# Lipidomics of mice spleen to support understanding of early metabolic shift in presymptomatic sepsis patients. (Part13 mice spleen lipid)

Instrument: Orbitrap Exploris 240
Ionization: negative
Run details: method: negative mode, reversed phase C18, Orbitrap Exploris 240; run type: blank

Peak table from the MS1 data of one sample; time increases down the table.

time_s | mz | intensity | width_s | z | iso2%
630 | 221.852 | 2.4e4 | 9 | - | -
630 | 661.994 | 2.3e4 | 13 | - | -
630 | 519.850 | 2.3e4 | 13 | - | -
630 | 500.845 | 2.3e4 | 6 | - | -
630 | 530.867 | 2.5e4 | 3 | - | -
630 | 238.871 | 2.5e4 | 18 | - | -
631 | 304.939 | 2.6e4 | 20 | - | -
631 | 203.060 | 2.5e4 | 47 | - | -
631 | 234.912 | 2.5e4 | 48 | - | -
632 | 354.913 | 2.9e4 | 28 | - | -
632 | 641.777 | 2.7e4 | 6 | - | -
633 | 1026.254 | 4.8e4 | 12 | - | -
634 | 503.066 | 3.2e4 | 12 | - | -
634 | 1142.088 | 3.0e4 | 11 | - | -
634 | 680.757 | 3.0e4 | 7 | - | -
634 | 441.892 | 2.8e4 | 10 | - | -
634 | 387.097 | 2.5e4 | 15 | - | -
634 | 790.782 | 2.5e4 | 11 | - | -
634 | 836.778 | 2.3e4 | 30 | - | -
634 | 331.979 | 2.3e4 | 9 | - | -
635 | 1025.252 | 4.9e4 | 10 | - | -
635 | 225.025 | 2.4e4 | 33 | - | -
636 | 617.227 | 2.6e4 | 28 | - | -
636 | 379.156 | 2.6e4 | 13 | - | -
636 | 1144.085 | 2.5e4 | 5 | - | -
636 | 1027.253 | 4.9e4 | 11 | 1 | 55
636 | 253.772 | 2.5e4 | 27 | - | -
636 | 588.822 | 2.5e4 | 6 | - | -
638 | 644.788 | 4.2e4 | 5 | - | -
638 | 295.043 | 3.5e4 | 66 | - | -
638 | 450.845 | 2.8e4 | 21 | - | -
638 | 565.281 | 2.5e4 | 11 | - | -
638 | 731.176 | 2.3e4 | 11 | - | -
639 | 212.929 | 2.6e4 | 47 | - | -
639 | 587.837 | 2.4e4 | 19 | - | -
640 | 227.795 | 4.9e4 | 3 | - | -
640 | 551.800 | 3.9e4 | 16 | - | -
640 | 342.824 | 2.9e4 | 18 | - | -
640 | 250.980 | 2.8e4 | 21 | - | -
640 | 293.884 | 2.8e4 | 9 | - | -
640 | 281.950 | 2.5e4 | 11 | - | -
640 | 514.833 | 2.6e4 | 11 | - | -
640 | 241.883 | 2.5e4 | 39 | - | -
640 | 454.134 | 2.5e4 | 10 | - | -
641 | 381.859 | 2.9e4 | 97 | - | -
642 | 244.849 | 3.0e4 | 53 | - | -
642 | 877.215 | 2.6e4 | 7 | - | -
642 | 569.846 | 2.5e4 | 20 | - | -
642 | 436.877 | 3.1e4 | 27 | - | -
643 | 609.826 | 2.4e4 | 8 | - | -
644 | 744.140 | 2.4e4 | 11 | - | -
644 | 587.979 | 2.4e4 | 14 | - | -
644 | 298.156 | 2.4e4 | 28 | - | -
646 | 370.886 | 2.5e4 | 23 | - | -
646 | 374.846 | 2.5e4 | 5 | - | -
646 | 280.905 | 2.4e4 | 16 | - | -
647 | 500.141 | 2.6e4 | 15 | - | -
648 | 305.917 | 4.9e4 | 62 | - | -
648 | 712.837 | 2.3e4 | 13 | - | -
648 | 680.756 | 3.0e4 | 9 | - | -
648 | 565.281 | 2.6e4 | 26 | - | -
648 | 314.736 | 2.5e4 | 5 | - | -
648 | 293.884 | 2.5e4 | 7 | - | -
649 | 319.889 | 2.8e4 | 51 | - | -
650 | 508.816 | 2.6e4 | 9 | - | -
650 | 574.177 | 3.2e4 | 50 | - | -
650 | 655.159 | 2.4e4 | 22 | - | -
651 | 507.121 | 2.9e4 | 58 | - | -
652 | 379.935 | 3.0e4 | 30 | - | -
652 | 229.881 | 2.9e4 | 36 | - | -
652 | 525.866 | 2.7e4 | 12 | - | -
652 | 731.176 | 2.3e4 | 7 | - | -
652 | 277.821 | 3.2e4 | 7 | - | -
652 | 702.749 | 2.9e4 | 23 | 1 | -
652 | 706.759 | 2.3e4 | 9 | - | -
654 | 238.871 | 2.4e4 | 19 | - | -
654 | 315.075 | 2.4e4 | 17 | - | -
654 | 603.809 | 3.5e4 | 21 | - | -
654 | 210.884 | 2.4e4 | 24 | - | -
654 | 577.084 | 2.4e4 | 19 | - | -
655 | 774.808 | 3.6e4 | 48 | - | -
655 | 284.899 | 2.4e4 | 10 | - | -
656 | 462.879 | 3.3e4 | 25 | - | -
656 | 634.822 | 2.8e4 | 11 | - | -
657 | 594.123 | 3.1e4 | 32 | - | -
657 | 254.924 | 2.4e4 | 5 | - | -
657 | 305.900 | 2.4e4 | 68 | - | -
658 | 712.837 | 3.3e4 | 14 | - | -
658 | 221.852 | 2.8e4 | 8 | - | -
658 | 247.840 | 2.7e4 | 59 | - | -
658 | 730.178 | 3.3e4 | 69 | - | -
658 | 560.885 | 2.8e4 | 37 | - | -
658 | 566.774 | 2.4e4 | 11 | - | -
660 | 450.845 | 2.3e4 | 16 | - | -
660 | 511.962 | 2.9e4 | 14 | - | -
662 | 506.132 | 2.4e4 | 22 | - | -
662 | 306.919 | 3.2e4 | 88 | - | -
663 | 361.889 | 4.2e4 | 3 | - | -
663 | 203.978 | 3.5e4 | 62 | - | -
663 | 367.906 | 3.4e4 | 20 | - | -
663 | 631.818 | 2.9e4 | 123 | - | -
663 | 241.056 | 2.8e4 | 28 | - | -
663 | 293.884 | 2.5e4 | 6 | - | -
663 | 247.983 | 2.4e4 | 19 | - | -
664 | 626.253 | 2.9e4 | 51 | - | -
664 | 563.832 | 2.4e4 | 7 | - | -
664 | 230.766 | 4.7e4 | 19 | - | -
664 | 508.816 | 3.2e4 | 9 | - | -
664 | 587.978 | 2.5e4 | 12 | - | -
664 | 309.174 | 2.3e4 | 3 | - | -
665 | 224.028 | 2.8e4 | 36 | - | -
665 | 504.864 | 2.7e4 | 6 | - | -
665 | 243.947 | 2.4e4 | 67 | - | -
666 | 671.797 | 2.6e4 | 11 | - | -
666 | 500.141 | 2.3e4 | 8 | - | -
666 | 393.171 | 3.0e4 | 28 | - | -
666 | 448.099 | 2.4e4 | 9 | - | -
667 | 240.059 | 3.5e4 | 5 | - | -
667 | 436.816 | 2.6e4 | 13 | - | -
668 | 693.790 | 2.6e4 | 16 | - | -
668 | 659.999 | 2.4e4 | 8 | - | -
668 | 411.881 | 2.4e4 | 40 | - | -
669 | 515.115 | 3.0e4 | 89 | - | -
669 | 648.790 | 2.8e4 | 5 | - | -
669 | 616.839 | 2.6e4 | 5 | - | -
669 | 603.809 | 2.5e4 | 8 | - | -
669 | 258.916 | 2.5e4 | 7 | - | -
669 | 503.066 | 2.4e4 | 22 | - | -
670 | 388.874 | 5.0e4 | 5 | - | -
670 | 248.849 | 2.7e4 | 20 | - | -
670 | 877.215 | 2.5e4 | 8 | - | -
670 | 280.941 | 2.3e4 | 11 | - | -
670 | 582.880 | 2.3e4 | 7 | - | -
672 | 302.899 | 2.8e4 | 15 | - | -
673 | 354.913 | 3.0e4 | 24 | - | -
673 | 253.773 | 2.9e4 | 34 | - | -
673 | 309.174 | 2.6e4 | 34 | - | -
673 | 299.905 | 5.8e4 | 9 | - | -
673 | 293.885 | 5.3e4 | 5 | - | -
673 | 281.950 | 4.8e4 | 3 | - | -
673 | 274.960 | 4.8e4 | 12 | - | -
673 | 262.857 | 3.8e4 | 6 | - | -
673 | 299.919 | 3.4e4 | 8 | - | -
673 | 314.736 | 3.4e4 | 5 | - | -
673 | 303.913 | 3.3e4 | 7 | - | -
673 | 573.789 | 3.2e4 | 34 | - | -
673 | 233.931 | 3.1e4 | 18 | - | -
673 | 342.824 | 3.0e4 | 39 | - | -
673 | 216.937 | 2.9e4 | 6 | - | -
673 | 634.761 | 2.9e4 | 34 | - | -
673 | 280.905 | 2.6e4 | 44 | - | -
673 | 331.979 | 2.4e4 | 6 | - | -
674 | 390.873 | 3.0e4 | 11 | - | -
675 | 617.226 | 2.9e4 | 8 | - | -
675 | 755.761 | 3.3e4 | 49 | - | -
676 | 213.870 | 3.2e4 | 44 | - | -
676 | 254.924 | 2.4e4 | 9 | - | -
676 | 379.156 | 2.3e4 | 7 | - | -
677 | 241.057 | 2.5e4 | 19 | - | -
677 | 280.825 | 3.3e4 | 50 | - | -
677 | 693.789 | 2.4e4 | 5 | - | -
678 | 506.133 | 2.4e4 | 26 | - | -
679 | 671.796 | 4.1e4 | 7 | - | -
679 | 594.123 | 3.0e4 | 18 | - | -
679 | 503.066 | 2.4e4 | 11 | - | -
679 | 251.787 | 2.3e4 | 9 | - | -
679 | 492.831 | 4.0e4 | 21 | - | -
679 | 589.832 | 3.5e4 | 20 | - | -
679 | 227.493 | 2.6e4 | 20 | - | -
679 | 680.755 | 2.3e4 | 6 | - | -
679 | 582.880 | 2.3e4 | 11 | - | -
680 | 319.889 | 2.5e4 | 8 | - | -
680 | 616.840 | 2.4e4 | 11 | - | -
680 | 246.892 | 2.4e4 | 9 | - | -
681 | 686.772 | 2.7e4 | 26 | - | -
681 | 201.822 | 3.1e4 | 36 | - | -
681 | 617.226 | 2.7e4 | 19 | - | -
681 | 521.847 | 2.6e4 | 9 | - | -
681 | 564.830 | 2.4e4 | 8 | - | -
681 | 238.872 | 2.4e4 | 21 | - | -
682 | 291.884 | 3.2e4 | 71 | - | -
683 | 565.282 | 2.7e4 | 25 | - | -
683 | 500.844 | 2.7e4 | 11 | - | -
683 | 587.837 | 2.4e4 | 7 | - | -
683 | 479.800 | 2.3e4 | 6 | - | -
684 | 436.877 | 2.9e4 | 10 | - | -
684 | 712.838 | 2.7e4 | 7 | - | -
684 | 577.084 | 2.4e4 | 16 | - | -
684 | 560.886 | 2.4e4 | 16 | - | -
685 | 748.743 | 3.0e4 | 19 | - | -
685 | 587.978 | 2.3e4 | 10 | - | -
685 | 303.913 | 2.4e4 | 5 | - | -
686 | 343.910 | 4.2e4 | 59 | - | -
687 | 507.876 | 2.3e4 | 8 | - | -
687 | 500.141 | 3.0e4 | 18 | - | -
687 | 319.889 | 2.8e4 | 6 | - | -
687 | 634.762 | 2.3e4 | 7 | - | -
689 | 514.833 | 3.4e4 | 14 | - | -
689 | 240.059 | 3.2e4 | 13 | - | -
689 | 680.756 | 2.4e4 | 15 | - | -
